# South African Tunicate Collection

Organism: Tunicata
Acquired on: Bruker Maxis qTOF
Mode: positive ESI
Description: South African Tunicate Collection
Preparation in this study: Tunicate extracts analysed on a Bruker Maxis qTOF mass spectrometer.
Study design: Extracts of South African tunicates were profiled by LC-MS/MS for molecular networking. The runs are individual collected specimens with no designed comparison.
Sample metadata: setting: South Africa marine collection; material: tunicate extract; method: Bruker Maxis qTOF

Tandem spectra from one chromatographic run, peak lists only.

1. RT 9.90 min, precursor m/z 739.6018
155.8329/2 184.0730/14 245.1647/2 311.2527/3 321.7287/2
330.8641/2 333.1696/3 359.2545/1 363.2824/2 379.2553/2
379.3387/2 381.2397/2 381.2983/100 382.2987/24 383.3011/4
385.2318/8 385.4432/2 386.2349/2 387.2317/1 392.2369/2
415.2630/2 523.4965/2 554.1938/2 562.4725/2 603.5334/2
709.5095/2 724.5611/2 737.3892/2

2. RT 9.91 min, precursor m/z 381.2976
157.1021/8 169.1022/3 183.1205/7 183.2120/6 184.0752/9
195.1159/9 201.1649/4 209.1403/4 211.1500/9 223.1493/9
235.1449/7 268.0004/6 287.1176/4 363.3073/7 364.3473/4
379.2198/4 379.3223/5 381.2979/100

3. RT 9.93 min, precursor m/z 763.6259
82.9913/5 95.0832/4 124.9973/4 168.0960/3 184.0736/100
185.0757/3 204.0862/3 263.2099/5 339.2437/3 339.2972/4
340.2908/3 374.1870/4 381.2944/4 405.3394/3 435.2213/3
449.2731/4 577.5576/7 578.5495/4 579.5824/6 587.8661/5
759.5554/4 760.5798/7 761.5461/9 763.6242/23

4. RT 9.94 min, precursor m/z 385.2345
147.1201/7 149.0659/6 180.1030/5 184.0758/12 191.1351/10
225.0978/7 227.1035/7 287.1231/5 293.2888/6 313.2777/4
364.3063/4 382.3004/10 383.3007/11 385.2344/100

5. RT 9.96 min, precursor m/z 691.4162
184.0732/25 204.1033/8 205.0875/6 333.1678/16 334.1712/15
335.1728/8 338.1120/4 381.2924/6 509.4579/9 551.5125/5
677.4642/10 687.4818/5 688.4600/5 689.4582/4 689.5103/5
689.5732/4 691.4167/100

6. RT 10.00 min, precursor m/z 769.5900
184.0734/100 185.0740/9 311.3030/3 325.2701/4 339.2853/4
401.2490/5 442.2919/3 502.2951/5 551.5193/4 589.5549/10
753.5034/5 765.6268/3 766.5432/5 766.5994/5 767.4850/4
769.5967/13

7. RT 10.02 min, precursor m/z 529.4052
121.0647/8 151.0755/7 161.0598/22 163.0772/6 179.0706/11
181.0918/9 183.0676/22 185.0817/20 189.0546/13 197.0755/6
197.0864/6 206.1140/8 207.0653/19 207.1002/8 223.0980/5
225.0738/33 226.0775/7 281.1370/14 282.1406/6 301.2515/5
333.1636/12 355.2137/17 411.2646/7 491.4498/8 526.3008/5
527.3645/11 529.4080/100

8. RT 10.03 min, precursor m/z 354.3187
99.0638/11 101.0418/6 111.0639/5 113.0781/11 117.0739/5
129.0705/6 161.0502/5 177.1656/6 225.0789/5 295.2807/13
313.2493/6 313.2931/41 314.2985/17 315.2888/5 331.3035/100
332.3075/19 333.3019/5 339.8239/7 349.3105/23 350.3173/6
354.3221/48

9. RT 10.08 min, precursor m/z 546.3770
133.0602/25 137.0595/16 148.0720/13 161.0573/16 165.0554/11
179.0687/24 183.0636/15 185.0790/27 189.0585/20 197.1186/13
207.0669/40 225.0768/61 258.1241/12 259.1334/21 377.2002/23
409.2443/12 416.2896/34 418.2951/16 437.2172/22 489.3166/29
490.3177/15 528.3864/13 543.3840/15 543.4227/20 544.3475/13
544.3873/16 544.4181/18 546.3772/100

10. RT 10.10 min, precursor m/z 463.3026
137.0510/3 151.0811/2 351.1679/4 461.3464/3 463.3024/100

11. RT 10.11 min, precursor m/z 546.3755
103.0573/10 111.1301/10 162.0760/11 165.0535/13 165.0777/10
179.0653/12 183.0631/16 185.0815/19 197.0764/14 207.0687/33
210.0454/15 243.0799/10 308.2392/10 337.1059/10 342.0928/16
343.0867/14 361.2705/15 416.2874/11 417.2855/21 434.2553/13
435.2502/11 461.2126/11 489.3129/22 502.2866/13 540.8801/10
544.3564/35 544.4084/22 546.3782/100

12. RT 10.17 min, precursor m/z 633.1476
166.0886/7 223.0694/11 225.0573/9 241.1553/6 243.1325/7
248.1280/15 258.1241/7 264.1579/6 266.1396/18 266.9955/11
273.0742/8 293.1736/10 294.1712/10 299.0622/9 319.1833/6
333.1703/10 340.9499/7 343.0194/6 373.0952/16 373.1859/8
375.1056/11 431.0845/7 459.3311/8 477.3179/8 492.3318/7
616.6905/7 631.3935/16 633.1469/100

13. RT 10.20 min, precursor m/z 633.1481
184.0765/3 223.0646/9 225.0434/4 225.0569/5 248.1276/5
266.1402/5 267.0050/4 281.0522/4 283.0604/4 287.0132/4
293.1725/14 299.0620/4 300.0666/4 301.0605/4 355.0654/7
356.0619/5 357.0703/4 358.0617/4 361.0240/4 371.1004/8
372.0999/6 373.1008/9 374.1044/4 447.1200/5 448.1138/4
477.3329/6 631.3972/13 633.1504/100

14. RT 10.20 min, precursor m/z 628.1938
207.0351/20 223.0652/57 224.0652/18 225.0421/27 266.1379/11
267.0005/26 281.0524/31 282.0500/15 283.0387/18 285.0096/45
286.0075/19 293.1747/15 297.0807/25 299.0626/41 301.0590/13
341.0191/13 355.0698/78 356.0701/33 357.0724/16 359.0258/14
360.0266/17 371.1026/100 372.1025/57 373.0981/40 445.1204/37
446.1220/17 447.1181/16 463.2935/14

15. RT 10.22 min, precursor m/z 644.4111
121.0185/17 184.0710/10 205.0849/12 207.1361/15 216.0990/12
223.0943/20 234.1478/24 246.1508/17 256.1371/12 262.1400/22
274.1460/24 275.1453/14 280.1549/40 292.1552/12 302.1381/11
320.1539/18 337.1058/14 472.2649/28 473.2707/12 474.2794/23
475.2782/12 528.3255/10 534.2960/32 584.3879/46 585.3953/10
586.4145/15 587.4058/9 644.4143/100

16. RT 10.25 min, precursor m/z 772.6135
55.0818/4 109.1017/4 135.0446/4 157.9507/4 168.0770/4
184.0737/100 185.0756/9 186.0756/3 195.0039/3 203.1771/3
294.1753/4 305.1156/4 378.2690/5 425.2911/4 463.3033/3
495.3394/4 502.2984/4 589.5505/7 590.5677/3 591.5411/5
591.5779/6 657.4597/3 683.5499/4 738.5323/3 768.5860/5
769.5978/12 770.5840/4 772.6214/19

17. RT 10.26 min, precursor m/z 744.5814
124.9979/8 168.0821/9 184.0743/100 185.0721/9 206.1342/9
249.1598/12 273.1822/13 323.1126/12 325.2745/9 361.2958/8
380.2969/10 397.2005/8 477.3313/11 478.3170/9 491.3578/10
492.3531/9 529.3594/8 551.3676/13 563.5324/13 603.5394/8
664.4838/10 685.4735/22 686.4861/17 740.5113/10 741.3851/7
741.5844/9 742.5518/14 744.5910/19

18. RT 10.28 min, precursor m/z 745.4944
142.0836/7 164.0114/7 184.0734/100 185.0764/5 186.1226/4
187.1200/5 244.1725/5 324.1110/4 325.2756/7 333.1652/4
339.2931/5 361.2765/5 379.2247/7 380.2267/5 466.2811/5
491.3520/7 501.8073/4 529.3488/5 573.3373/4 604.5349/7
625.4604/8 626.4640/8 663.4941/6 685.4657/19 716.5547/7
743.4800/4 743.5634/10 745.4968/38

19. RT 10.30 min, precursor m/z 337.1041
207.1831/5 221.1207/5 252.2340/6 319.3041/8 320.2918/5
334.1608/7 335.1146/5 335.1786/7 335.3035/4 337.1056/100

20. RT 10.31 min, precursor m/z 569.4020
135.0825/11 153.0593/9 153.0845/11 163.0731/20 181.0467/41
181.0869/16 182.0507/19 191.0713/7 205.0853/10 207.0661/22
208.0657/13 209.0766/12 223.0953/16 225.0712/11 235.0618/10
236.0706/8 253.0709/100 254.0854/13 271.0795/11 283.1162/9
309.1356/44 312.2984/7 327.1416/24 328.1475/20 439.2614/13
566.3810/10 566.8337/8 567.3658/18

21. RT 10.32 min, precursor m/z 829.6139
146.9855/4 184.0737/62 185.0838/5 251.2159/4 465.2543/4
477.3183/8 478.3248/6 577.3890/4 625.5195/4 706.6122/4
721.5992/5 740.5746/6 767.6184/17 768.6181/9 769.6346/4
771.4278/5 771.4972/4 771.5450/4 772.5311/3 783.6084/14
784.6168/6 811.5897/5 812.6165/4 813.6359/4 827.4676/4
827.5428/5 827.6652/5 829.6135/100

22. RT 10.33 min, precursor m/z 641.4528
133.1008/19 152.9993/21 188.1480/18 216.1368/27 234.1469/48
244.1368/24 262.1497/26 278.1393/49 280.1569/75 281.1579/26
296.1508/28 298.1615/40 300.1174/18 333.1715/24 340.1738/39
360.1324/16 362.1609/19 363.2030/15 414.2602/15 452.2945/14
472.2642/18 474.2786/28 477.3173/39 478.3221/46 529.3420/14
586.3995/47 639.4337/15 641.4489/100

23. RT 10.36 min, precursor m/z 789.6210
95.0852/7 153.0555/18 168.0785/12 171.0652/6 184.0744/100
231.2157/5 333.1691/5 334.1714/5 337.1033/9 339.2934/5
365.2013/8 366.1940/5 371.3348/5 417.2949/7 477.3188/74
478.3206/31 479.3257/10 560.4050/5 603.5335/5 679.5848/5
697.5880/5 715.6305/5 743.6224/31 744.6286/13 745.5990/8
786.5815/7 787.5786/5 789.6254/10

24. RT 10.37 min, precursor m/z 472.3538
50.8984/4 97.0638/6 104.8519/4 107.0538/3 109.0683/4
125.0604/30 135.0446/12 136.0470/5 153.0559/47 154.0592/9
155.0703/3 171.0658/100 172.0681/15 173.0847/3 183.1179/4
189.0720/5 206.1177/4 247.1462/4 283.1907/16 284.1937/6
362.2300/3 395.3137/6 396.3180/5 417.3018/5 469.2231/3
469.3159/3

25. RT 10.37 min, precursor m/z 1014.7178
197.0770/2 236.1318/3 254.1396/2 271.8430/2 365.1917/3
431.9441/2 448.2763/2 463.7189/2 477.3177/15 478.3258/7
479.3387/3 498.3638/2 499.3526/2 500.3710/6 501.3607/3
503.3510/1 556.4155/3 557.4239/2 558.3770/13 559.3790/6
560.1216/1 560.3918/100 561.1657/1 561.3947/39 561.5750/2
562.3978/10 563.3556/11 564.3566/6

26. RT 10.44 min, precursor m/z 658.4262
173.0997/5 200.1462/4 201.1253/5 219.1386/6 228.1395/11
229.1392/5 246.1491/18 247.1313/5 256.1308/4 274.1432/13
275.1499/4 292.1532/21 293.1551/5 311.1696/4 314.1387/7
353.2061/4 374.1556/6 375.1640/5 403.2086/6 413.2569/4
426.2612/9 443.3317/4 486.2867/17 538.3919/5 546.3119/13
598.4080/17 599.4194/8 658.4299/100

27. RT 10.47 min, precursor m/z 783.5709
168.0776/3 169.0813/2 171.0080/3 175.1388/1 184.0748/22
185.0771/1 189.0126/2 279.1582/2 281.1741/1 301.1422/12
302.1473/2 391.2838/69 392.2859/19 393.2983/54 394.3002/19
395.3056/1 413.1928/2 413.2680/100 414.2714/31 415.2736/5
431.2712/2 500.2794/1 501.2809/1 541.4645/1 599.5402/1
779.6365/3 780.5795/2 780.6195/2

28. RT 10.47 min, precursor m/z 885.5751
173.1182/3 184.0755/16 206.0576/4 301.1371/7 344.1899/5
413.2701/36 414.2692/8 434.1925/5 493.2167/3 495.3004/100
495.3837/6 496.3041/19 497.3013/6 572.3918/7 574.3940/4
624.5930/5 625.5095/6 625.5938/4 627.5355/3 658.4371/7
881.6052/6 885.5818/11

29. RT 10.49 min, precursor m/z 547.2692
55.0420/7 147.0502/8 175.1088/8 202.1245/25 203.1277/16
220.1339/14 230.1175/8 248.1277/66 266.1407/50 267.1453/7
378.2623/13 413.2664/8 420.2531/7 459.2507/7 460.2207/6
461.2015/9 473.1979/12 476.2184/6 487.2341/12 490.2455/9
491.2745/10 504.2529/12 515.2743/7 517.2550/6 519.2772/7
545.3489/6 545.4008/7 547.2692/100

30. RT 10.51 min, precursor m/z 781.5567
124.9965/1 148.0042/1 168.0806/4 171.0043/1 184.0730/21
185.0763/1 189.0148/2 244.1694/1 279.1582/4 280.1537/1
301.1407/11 302.1425/2 359.2543/2 360.2515/1 391.2828/84
392.2842/21 393.2902/5 413.2664/100 414.2702/23 415.2714/8
416.2717/1 431.2743/1 434.3117/1 488.7727/1 778.5612/2
779.6231/3

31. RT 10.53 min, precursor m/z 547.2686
133.1055/10 147.1206/9 149.1412/9 174.1272/9 175.1139/33
193.1229/25 202.1255/42 220.1341/22 221.1192/19 230.1160/9
231.1190/7 248.1288/79 249.1293/11 266.1395/100 267.1407/9
337.2452/13 378.2627/34 461.2055/7 462.1957/7 473.1918/20
474.2016/8 476.2702/8 487.2288/12 489.2260/12 504.2546/11
517.2609/9 532.2403/8 547.2701/89

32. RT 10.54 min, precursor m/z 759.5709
129.0797/5 168.0785/9 184.0738/81 186.0698/4 233.1799/4
248.1096/5 279.1658/7 305.1049/4 323.1132/6 324.1235/5
334.1598/4 391.2798/100 392.2896/22 393.2876/6 478.2881/5
486.3615/10 487.3623/7 511.3260/4 535.3159/4 647.4459/7
648.4481/4 696.4961/5 703.4526/4 755.4919/4 756.5775/5
757.4941/11 757.5986/6 759.5735/18

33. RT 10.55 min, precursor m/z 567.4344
121.0646/11 175.1112/30 193.1206/24 202.1236/64 203.1216/16
220.1339/32 221.1299/15 230.1191/23 248.1267/92 249.1325/31
266.1394/100 267.1464/21 284.0273/19 288.1184/15 292.3034/12
302.0513/28 310.3204/17 330.1269/17 378.2662/41 379.2686/14
400.2495/30 460.2608/19 491.4101/12 512.3721/25 526.2983/27
528.3041/11 565.3405/14 565.5713/13

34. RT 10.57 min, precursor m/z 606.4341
135.0861/8 150.1035/6 161.0986/7 190.1263/12 194.0502/9
201.1278/11 207.1355/8 217.1249/25 234.1556/8 235.1343/24
258.1549/23 259.1516/10 264.1176/8 276.1576/24 277.1611/14
279.1747/10 294.1719/7 304.1572/14 322.1620/23 336.1793/9
434.2909/11 444.3115/13 445.3195/11 577.3618/6 603.5482/6
604.4284/8 604.4954/10 606.4349/100

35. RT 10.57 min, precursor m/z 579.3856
214.1251/8 292.1568/6 420.2280/10 421.2393/6 422.2516/6
462.2310/6 467.2553/6 468.2779/7 476.2485/5 503.2476/22
504.2523/9 505.2285/11 507.2770/10 517.3358/8 521.3105/8
535.2646/16 576.4260/5 577.3723/49 577.4332/11 579.3846/100

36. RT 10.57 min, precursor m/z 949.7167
145.1055/2 184.0767/1 374.2288/10 375.2269/2 384.1655/2
408.0422/2 461.2769/2 464.3768/2 486.3556/100 486.5050/3
487.2502/1 487.3580/40 488.3590/9 488.6955/1 489.3571/1
491.3311/8 891.5480/2 945.6069/2 946.6080/2 947.6582/2

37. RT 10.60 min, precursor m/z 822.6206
65.0686/3 111.1176/2 113.0167/3 125.0004/5 146.9792/4
152.8928/2 168.0791/5 184.0741/100 185.0756/11 185.1005/3
292.1592/2 300.2966/3 410.3597/3 413.2736/3 431.3461/3
489.8024/2 544.3524/3 656.6198/3 713.1424/3 792.5735/3
804.5483/3 805.5474/3 806.6024/3 818.5940/5 819.5963/6
819.6865/5 820.6107/8 822.6133/24

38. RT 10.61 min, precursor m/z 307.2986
109.1014/6 121.1040/10 212.2358/6 213.2436/11 261.0400/9
304.2980/6 305.1601/9 305.2450/10 305.3030/42 305.3672/5
307.3004/100

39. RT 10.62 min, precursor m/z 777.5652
125.0025/5 168.0756/16 184.0746/100 316.0149/7 339.2906/5
380.3547/7 391.2788/14 404.8427/8 414.2779/8 500.4024/7
565.4218/7 578.5281/7 591.5605/10 592.5399/9 773.5026/5
773.5999/8 774.5664/8 774.6113/14 775.6317/8 775.7026/5
777.5714/80

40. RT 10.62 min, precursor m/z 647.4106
150.1314/7 175.1058/6 184.0736/10 192.1428/7 235.1332/15
236.1367/8 237.1157/11 253.1367/11 262.1499/6 263.1300/20
282.2771/7 307.2965/12 308.2963/6 319.3398/7 337.1132/12
390.2498/6 475.2568/19 476.2693/9 503.1895/7 535.2800/8
587.3875/12 612.6180/7 627.4769/7 630.6194/8 644.4745/11
645.2761/6 645.4026/12 647.4133/100

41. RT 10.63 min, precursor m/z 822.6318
98.9805/3 109.0642/3 125.0021/5 146.9835/3 168.0725/3
184.0735/100 185.0782/14 186.0751/3 235.1611/3 377.2091/3
481.3660/3 486.3655/3 534.3831/4 544.3509/7 579.5496/4
621.6098/4 756.5642/3 791.4479/4 804.5471/8 805.5569/5
806.6232/3 818.5954/5 819.1181/3 819.5227/3 819.6034/6
820.5439/3 820.6232/6 822.6251/20

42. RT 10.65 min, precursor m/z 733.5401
111.0753/5 163.0766/9 164.0803/5 168.0776/7 181.0481/8
184.0742/42 253.0750/14 300.2230/7 311.2531/7 325.2770/13
337.2841/9 339.2825/6 378.2741/6 384.2613/5 393.2819/7
413.2769/5 479.2653/7 480.3077/6 562.3191/5 590.5749/9
697.7762/7 702.5283/5 720.5738/5 730.4902/7 730.5317/5
731.4482/8 731.5964/7 733.5448/100

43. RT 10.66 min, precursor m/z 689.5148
184.0769/4 211.0638/5 223.0994/8 347.1471/8 364.2654/9
403.2502/6 404.2584/6 415.5120/6 418.9914/4 451.2782/5
661.4395/6 661.4788/6 685.5907/4 686.4569/5 686.5794/6
687.4962/11 687.5792/4 689.5159/100

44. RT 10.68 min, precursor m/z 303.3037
91.0546/52 107.0905/23 113.0616/23 177.1720/27 191.1350/43
212.2380/100 213.2393/68 288.2639/20 301.0789/19 301.1427/24
301.1739/22 301.2184/18 301.2536/24

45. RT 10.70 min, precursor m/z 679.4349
115.0869/10 163.1470/14 184.0764/15 187.0747/10 191.0791/11
205.0856/15 215.0709/18 219.0717/14 221.0816/11 233.0800/16
237.0776/25 238.0778/14 239.0927/43 251.0914/11 257.0959/9
279.0882/31 289.1431/13 293.1722/9 321.3151/11 338.3444/37
339.3484/18 505.2874/11 565.2905/13 675.4690/13 676.4693/11
677.4242/99 677.4949/100 679.4395/78

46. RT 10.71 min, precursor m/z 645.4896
133.1032/5 262.1118/5 292.2980/4 300.2925/5 306.2857/4
333.1694/4 337.1025/5 365.1341/4 611.4277/4 628.6013/4
633.9541/6 642.3431/4 642.4693/5 642.5844/4 643.4301/5
643.4742/7 645.4901/100

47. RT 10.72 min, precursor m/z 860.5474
184.0718/41 185.0803/15 286.1848/8 315.1759/8 321.1878/8
332.1823/14 351.1765/12 354.1786/7 360.1822/9 364.1864/9
372.1814/9 387.2310/8 400.1718/7 401.1745/9 603.2936/7
682.4145/12 688.3918/11 689.4214/8 800.5316/16 801.5291/10
803.4843/11 856.5662/11 856.6370/8 857.5906/8 857.6704/10
858.5353/49 858.6243/13 860.5541/100

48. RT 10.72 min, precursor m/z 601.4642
151.0396/5 260.1609/5 276.1633/14 288.2809/4 304.1559/7
321.1320/4 322.1671/5 337.1104/3 434.2944/3 598.5220/3
599.3834/4 599.4330/6 599.5343/3 601.4650/100

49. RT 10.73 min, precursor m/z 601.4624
145.1201/6 160.0619/4 179.0186/6 192.0604/6 216.1360/6
220.1035/6 276.1660/4 288.2659/5 291.1930/4 304.1685/4
305.1399/6 322.1645/18 346.8331/6 393.3165/4 583.4412/5
591.3810/4 597.3550/5 598.4248/4 599.4122/10 601.4651/100

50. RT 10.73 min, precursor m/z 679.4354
121.0714/7 129.0686/9 157.1221/11 184.0680/9 191.1822/7
193.0855/6 199.1025/7 205.0893/7 209.1175/6 233.0801/12
237.0753/14 238.0785/9 239.0922/33 251.0916/7 257.0968/8
274.1472/7 279.0897/14 280.0874/9 475.3208/7 617.4045/9
618.4152/10 632.2274/7 675.6594/8 676.6415/9 677.2629/6
677.4291/67 677.4965/100 679.4406/82

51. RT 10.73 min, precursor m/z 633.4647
184.0745/6 228.1031/5 230.1122/4 323.1668/4 467.3561/7
519.3031/4 521.3130/7 522.3021/4 630.4269/6 630.4753/6
631.4223/6 631.4562/5 631.9258/4 633.4701/100
